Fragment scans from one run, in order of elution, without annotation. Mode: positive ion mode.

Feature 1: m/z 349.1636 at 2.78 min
349.1623 (999) | 331.1525 (126) | 321.9614 (62) | 313.1777 (73) | 313.0924 (69) | 305.0185 (67) | 289.1798 (72) | 149.0953 (69) | 133.9805 (59) | 95.0489 (86) | 79.9265 (53) | 68.9568 (49) | 51.0295 (50)

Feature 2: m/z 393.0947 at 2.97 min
393.0975 (999) | 375.1783 (140) | 188.7759 (112) | 95.0488 (108)

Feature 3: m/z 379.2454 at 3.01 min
379.2474 (999) | 361.1639 (37) | 233.9107 (17) | 233.1178 (22) | 160.9391 (15) | 143.0703 (16) | 138.1256 (21) | 95.0853 (16) | 62.0222 (15) | 54.9620 (12)

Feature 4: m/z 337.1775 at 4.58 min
337.1748 (999) | 319.2209 (141) | 319.1884 (127) | 301.2076 (93) | 301.1775 (86) | 291.1931 (93) | 273.1827 (155) | 171.1166 (111) | 159.1165 (134) | 147.1164 (106) | 145.1015 (83) | 121.1014 (120) | 119.0857 (105) | 109.1011 (112) | 107.0854 (153) | 95.0856 (148) | 93.0701 (84) | 81.0701 (144)

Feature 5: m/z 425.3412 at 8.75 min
425.3448 (999) | 407.3292 (200) | 260.8123 (81) | 255.2103 (87) | 187.1469 (84) | 175.1487 (86) | 161.1316 (104) | 149.1326 (94) | 137.1336 (82) | 135.1168 (132) | 133.1012 (154) | 121.1013 (132) | 119.0854 (114) | 109.1010 (165) | 107.0855 (88) | 95.0855 (172) | 81.0701 (241) | 69.0702 (127)

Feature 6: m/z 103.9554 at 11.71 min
62.9295 (999) | 60.0812 (38)

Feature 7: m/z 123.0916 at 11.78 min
123.0916 (999) | 90.9476 (8) | 82.0652 (23) | 72.9373 (10) | 67.0546 (6)

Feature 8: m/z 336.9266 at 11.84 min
200.9523 (143) | 64.9778 (999)

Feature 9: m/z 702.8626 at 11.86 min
430.9165 (50) | 428.6602 (29) | 362.9272 (136) | 226.9516 (999) | 190.2251 (32) | 158.9641 (510) | 110.0041 (23) | 108.9581 (23) | 90.9766 (476) | 60.9149 (27)

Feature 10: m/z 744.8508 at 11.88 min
336.9268 (229) | 304.2445 (47) | 235.2085 (42) | 221.0772 (42) | 200.9521 (999) | 154.1008 (43) | 152.8042 (38) | 90.9764 (85) | 64.9778 (461)

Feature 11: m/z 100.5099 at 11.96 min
98.0072 (170) | 93.9559 (76) | 90.9477 (130) | 89.0020 (340) | 75.9456 (70) | 72.9374 (181) | 59.9307 (999) | 59.0608 (47) | 58.9431 (47) | 57.9353 (155)

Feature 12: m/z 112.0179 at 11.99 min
106.9629 (219) | 98.0072 (330) | 89.0020 (676) | 88.9524 (710) | 88.0043 (41) | 70.9421 (999)

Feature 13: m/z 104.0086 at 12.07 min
99.0032 (74) | 97.0076 (999) | 78.9972 (138) | 62.9295 (432) | 60.9869 (46)

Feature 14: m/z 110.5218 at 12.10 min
108.9583 (25) | 97.0095 (68) | 96.0093 (79) | 90.9477 (43) | 88.0042 (147) | 87.0041 (999) | 77.9989 (141) | 72.9373 (38)

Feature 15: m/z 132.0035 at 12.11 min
122.0192 (527) | 121.9661 (234) | 117.9594 (21) | 115.9640 (41) | 113.9637 (700) | 108.9583 (257) | 108.9137 (21) | 103.9552 (23) | 99.0033 (253) | 98.0073 (75) | 97.0093 (164) | 90.9477 (770) | 90.9032 (177) | 89.0020 (115) | 88.0043 (297) | 73.0287 (43) | 72.9374 (999) | 62.9294 (284)

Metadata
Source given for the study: environmental samples
Instrument: Q Exactive
Sample: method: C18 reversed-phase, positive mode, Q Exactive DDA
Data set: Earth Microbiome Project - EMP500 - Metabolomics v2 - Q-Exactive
